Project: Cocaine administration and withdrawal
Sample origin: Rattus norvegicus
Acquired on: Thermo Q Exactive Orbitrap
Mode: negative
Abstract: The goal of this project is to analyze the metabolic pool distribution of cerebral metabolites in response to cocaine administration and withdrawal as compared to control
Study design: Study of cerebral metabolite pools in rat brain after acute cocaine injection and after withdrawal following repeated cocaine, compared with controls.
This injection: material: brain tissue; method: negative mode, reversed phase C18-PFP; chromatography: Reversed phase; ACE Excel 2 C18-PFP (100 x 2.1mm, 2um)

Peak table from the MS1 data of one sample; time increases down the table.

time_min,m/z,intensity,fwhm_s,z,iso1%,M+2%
5.21,541.3,2.3e4,4,-,-,-
5.21,347.3,2.0e4,2,-,-,-
5.21,783.4,1.9e4,2,-,-,-
5.21,387.2,1.7e4,2,-,-,-
5.21,453.3,1.3e4,2,-,-,-
5.21,145.0,1.2e4,3,-,-,-
5.21,341.4,9.9e3,6,-,-,-
5.21,651.2,7.0e3,5,-,-,-
5.21,626.3,6.8e3,3,-,-,-
5.21,482.3,6.7e3,6,-,-,-
5.22,243.2,5.4e4,2,-,-,-
5.22,565.2,2.6e4,3,-,-,-
5.22,458.3,1.4e4,3,-,-,-
5.22,219.2,1.3e4,3,-,-,-
5.22,456.7,1.2e4,2,-,-,-
5.22,483.3,1.1e4,3,-,-,-
5.22,930.9,7.6e3,3,-,-,-
5.22,803.6,7.3e3,4,-,-,-
5.22,466.3,7.0e3,5,-,-,-
5.22,183.1,6.2e3,4,-,-,-
5.22,306.2,5.1e4,1,-,-,-
5.22,356.9,4.5e4,1,-,-,-
5.22,355.0,3.5e4,1,-,-,-
5.22,902.5,3.4e4,5,-,-,-
5.22,457.4,2.6e4,3,-,-,-
5.22,322.4,2.5e4,4,-,-,-
5.22,742.2,2.4e4,2,-,-,-
5.22,403.2,2.3e4,3,1,31,-
5.22,848.7,2.2e4,4,-,-,-
5.22,461.1,2.0e4,5,-,-,-
5.22,329.3,1.8e4,4,-,-,-
5.22,861.3,1.6e4,4,-,-,-
5.22,382.2,1.5e4,2,-,-,-
5.22,585.4,1.5e4,4,-,-,-
5.22,721.8,1.3e4,3,-,-,-
5.22,405.3,1.3e4,4,1,37,-
5.22,992.3,1.2e4,3,-,-,-
5.22,785.8,1.1e4,4,-,-,-
5.22,557.4,1.1e4,5,-,-,-
5.22,367.2,9.8e3,1,-,-,-
5.22,868.7,9.7e3,3,1,82,-
5.22,735.3,9.1e3,3,-,-,-
5.22,745.5,8.4e3,6,-,-,-
5.23,685.2,4.9e4,2,1,47,-
5.23,337.4,2.5e4,3,-,-,-
5.23,877.3,2.3e4,5,-,-,-
5.23,894.9,2.2e4,1,-,-,-
5.23,340.5,1.8e4,4,-,-,-
5.23,513.2,1.8e4,3,-,-,-
5.23,487.5,1.8e4,2,-,-,-
5.23,647.6,1.6e4,1,-,-,-
5.23,999.1,1.2e4,4,-,-,-
5.23,391.0,1.2e4,2,-,-,-
5.23,770.2,1.1e4,3,-,-,-
5.23,465.4,1.1e4,4,-,-,-
5.23,924.9,8.9e3,2,-,-,-
5.23,471.7,8.7e3,2,-,-,-
5.23,413.3,8.4e3,5,-,-,-
5.23,389.3,8.2e3,4,-,-,-
5.23,547.2,5.3e4,2,-,-,-
5.23,274.2,5.1e4,2,-,-,-
5.23,887.4,4.5e4,2,1,52,-
5.23,238.4,4.3e4,2,-,-,-
5.23,307.2,4.1e4,3,-,-,-
5.23,516.3,3.0e4,2,1,37,-
5.23,536.3,2.8e4,6,-,-,-
5.23,604.9,2.8e4,3,-,-,-
5.23,687.5,2.7e4,2,1,53,-
5.23,537.3,2.4e4,3,-,-,-
5.23,512.3,2.4e4,2,-,-,-
5.23,546.3,2.2e4,3,-,-,-
5.23,695.2,2.2e4,1,-,-,-
5.23,440.2,2.0e4,4,-,-,-
5.23,837.6,1.9e4,2,-,-,-
5.23,596.5,1.9e4,3,-,-,-
5.23,635.5,1.8e4,3,-,-,-
5.23,486.6,1.8e4,4,-,-,-
5.23,569.1,1.7e4,2,-,-,-
5.23,480.5,1.6e4,2,-,-,-
5.23,812.7,1.6e4,3,-,-,-
5.23,620.8,1.5e4,5,-,-,-
5.23,604.1,1.4e4,2,-,-,-
5.23,586.6,1.3e4,3,-,-,-
5.23,900.4,1.3e4,3,-,-,-
5.23,177.1,1.2e4,3,-,-,-
5.23,521.7,1.2e4,4,-,-,-
5.23,829.0,1.2e4,5,-,-,-
5.23,526.3,1.1e4,3,-,-,-
5.23,893.2,1.1e4,4,-,-,-
5.23,714.2,1.1e4,5,-,-,-
5.23,944.2,1.1e4,3,-,-,-
5.23,920.9,1.1e4,4,-,-,-
5.23,559.8,9.9e3,2,-,-,-
5.23,986.1,9.8e3,4,-,-,-
5.23,938.2,9.1e3,7,-,-,-
5.23,804.1,8.7e3,2,-,-,-
5.24,361.1,4.3e4,2,-,-,-
5.24,850.1,2.9e4,2,-,-,-
5.24,448.4,2.7e4,3,-,-,-
5.24,455.4,2.7e4,2,-,-,-
